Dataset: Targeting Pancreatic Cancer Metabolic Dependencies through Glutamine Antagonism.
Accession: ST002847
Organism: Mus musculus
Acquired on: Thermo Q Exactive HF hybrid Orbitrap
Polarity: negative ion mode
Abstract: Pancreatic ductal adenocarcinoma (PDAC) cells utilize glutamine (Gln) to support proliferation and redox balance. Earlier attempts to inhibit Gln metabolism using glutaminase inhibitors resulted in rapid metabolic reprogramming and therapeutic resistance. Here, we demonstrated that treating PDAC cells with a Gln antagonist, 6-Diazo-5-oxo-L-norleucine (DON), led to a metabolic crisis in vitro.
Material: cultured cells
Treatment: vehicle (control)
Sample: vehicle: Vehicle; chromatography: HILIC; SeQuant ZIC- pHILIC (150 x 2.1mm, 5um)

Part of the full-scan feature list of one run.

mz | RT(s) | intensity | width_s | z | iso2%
121.9220 | 762 | 4.4e4 | 7 | - | -
530.9672 | 762 | 3.9e4 | 11 | - | -
487.7709 | 762 | 3.7e4 | 12 | - | -
112.9845 | 762 | 3.4e4 | 12 | - | -
77.9685 | 762 | 2.8e4 | 12 | - | -
458.9209 | 762 | 2.6e4 | 12 | - | -
508.9851 | 763 | 1.7e5 | 9 | 1 | -
129.0180 | 763 | 1.1e5 | 14 | - | -
356.9984 | 763 | 9.6e4 | 12 | - | -
416.9648 | 763 | 7.7e4 | 11 | - | -
190.9719 | 763 | 7.2e4 | 16 | - | -
243.0267 | 763 | 5.2e4 | 13 | - | -
247.9667 | 763 | 4.4e4 | 18 | - | -
78.0442 | 763 | 4.1e4 | 8 | - | -
266.9668 | 763 | 4.1e4 | 12 | - | -
532.9305 | 763 | 4.0e4 | 8 | - | -
78.0560 | 763 | 4.0e4 | 12 | - | -
73.0283 | 763 | 3.9e4 | 14 | - | -
330.5740 | 763 | 3.8e4 | 14 | 2 | -
246.8974 | 763 | 3.1e4 | 21 | - | -
476.9314 | 763 | 3.0e4 | 9 | - | -
360.9698 | 764 | 1.7e5 | 11 | 1 | -
169.0306 | 764 | 1.0e5 | 16 | - | -
78.0453 | 764 | 3.5e4 | 9 | - | -
501.1078 | 764 | 2.7e4 | 14 | - | -
238.9094 | 764 | 2.7e4 | 13 | - | -
476.0730 | 765 | 1.6e5 | 22 | 1 | -
114.9350 | 765 | 1.3e5 | 6 | - | -
169.0287 | 765 | 1.3e5 | 13 | - | -
78.9703 | 765 | 1.0e5 | 15 | - | -
380.0774 | 765 | 5.7e4 | 14 | 1 | -
121.9232 | 765 | 4.5e4 | 13 | - | -
212.9537 | 765 | 4.3e4 | 14 | - | -
78.0566 | 765 | 3.9e4 | 13 | - | -
250.9385 | 765 | 3.8e4 | 16 | - | -
229.9562 | 765 | 3.5e4 | 16 | - | -
175.9456 | 765 | 2.7e4 | 17 | - | -
121.9442 | 767 | 5.5e4 | 6 | - | -
274.1039 | 767 | 4.1e4 | 19 | - | -
325.9438 | 767 | 4.0e4 | 21 | 1 | -
342.9556 | 767 | 3.5e4 | 12 | - | -
458.9747 | 768 | 5.6e4 | 13 | - | -
78.0449 | 768 | 3.1e4 | 11 | - | -
96.9860 | 769 | 1.6e5 | 13 | - | -
114.9350 | 769 | 1.4e5 | 7 | - | -
450.1001 | 769 | 1.1e5 | 11 | 1 | -
402.9215 | 769 | 6.3e4 | 13 | 1 | -
384.9110 | 769 | 5.0e4 | 23 | 1 | -
422.9544 | 769 | 4.0e4 | 10 | - | -
138.9787 | 769 | 3.9e4 | 5 | - | -
234.9127 | 769 | 3.8e4 | 24 | - | -
171.0398 | 769 | 3.1e4 | 11 | - | -
436.1560 | 769 | 3.0e4 | 15 | - | -
326.9414 | 769 | 2.8e4 | 20 | - | -
106.0396 | 770 | 9.5e4 | 5 | - | -
420.9908 | 770 | 3.9e4 | 15 | - | -
229.0819 | 772 | 1.3e5 | 9 | 1 | -
163.0724 | 772 | 3.6e4 | 12 | - | -
171.0406 | 772 | 3.0e4 | 7 | - | -
121.9469 | 773 | 3.9e4 | 12 | - | -
76.9567 | 773 | 2.8e4 | 32 | - | -
127.9827 | 773 | 2.6e4 | 15 | - | -
95.9789 | 775 | 1.6e5 | 32 | - | -
231.0265 | 775 | 8.9e4 | 13 | - | -
111.0076 | 775 | 3.1e4 | 18 | - | -
132.0289 | 776 | 3.7e4 | 18 | - | -
254.9645 | 776 | 3.4e4 | 17 | - | -
194.9397 | 776 | 2.7e4 | 16 | - | -
138.9791 | 777 | 1.3e5 | 8 | - | -
536.0937 | 777 | 4.8e4 | 16 | 1 | -
173.9568 | 777 | 4.8e4 | 16 | 1 | -
160.9613 | 777 | 4.1e4 | 24 | - | -
77.9684 | 777 | 3.6e4 | 33 | - | -
208.9338 | 777 | 3.4e4 | 16 | - | -
462.9424 | 777 | 3.4e4 | 13 | - | -
481.0115 | 777 | 3.3e4 | 16 | - | -
252.9567 | 777 | 3.3e4 | 13 | - | -
169.0973 | 777 | 3.1e4 | 26 | - | -
232.9823 | 777 | 2.6e4 | 16 | - | -
165.0184 | 779 | 1.6e5 | 28 | 1 | -
134.8641 | 779 | 1.2e5 | 16 | - | -
228.9492 | 779 | 8.8e4 | 21 | - | -
229.0757 | 779 | 8.5e4 | 10 | - | -
174.9543 | 779 | 3.2e4 | 12 | - | -
232.9237 | 780 | 6.4e4 | 16 | - | -
128.0350 | 780 | 3.4e4 | 7 | - | -
162.9595 | 781 | 3.0e4 | 20 | - | -
94.9963 | 783 | 1.1e5 | 24 | - | -
229.0735 | 783 | 9.1e4 | 17 | - | -
194.9389 | 783 | 3.3e4 | 21 | - | -
166.0923 | 783 | 2.8e4 | 31 | - | -
162.9587 | 783 | 2.8e4 | 22 | - | -
76.9811 | 783 | 2.6e4 | 24 | - | -
193.0344 | 784 | 4.1e4 | 17 | - | -
80.9640 | 785 | 1.3e5 | 44 | - | -
231.0152 | 785 | 4.7e4 | 21 | - | -
167.0569 | 785 | 3.3e4 | 34 | - | -
150.0298 | 786 | 1.1e5 | 11 | - | -
94.9628 | 786 | 1.1e5 | 16 | - | -
219.0614 | 786 | 7.3e4 | 19 | - | -
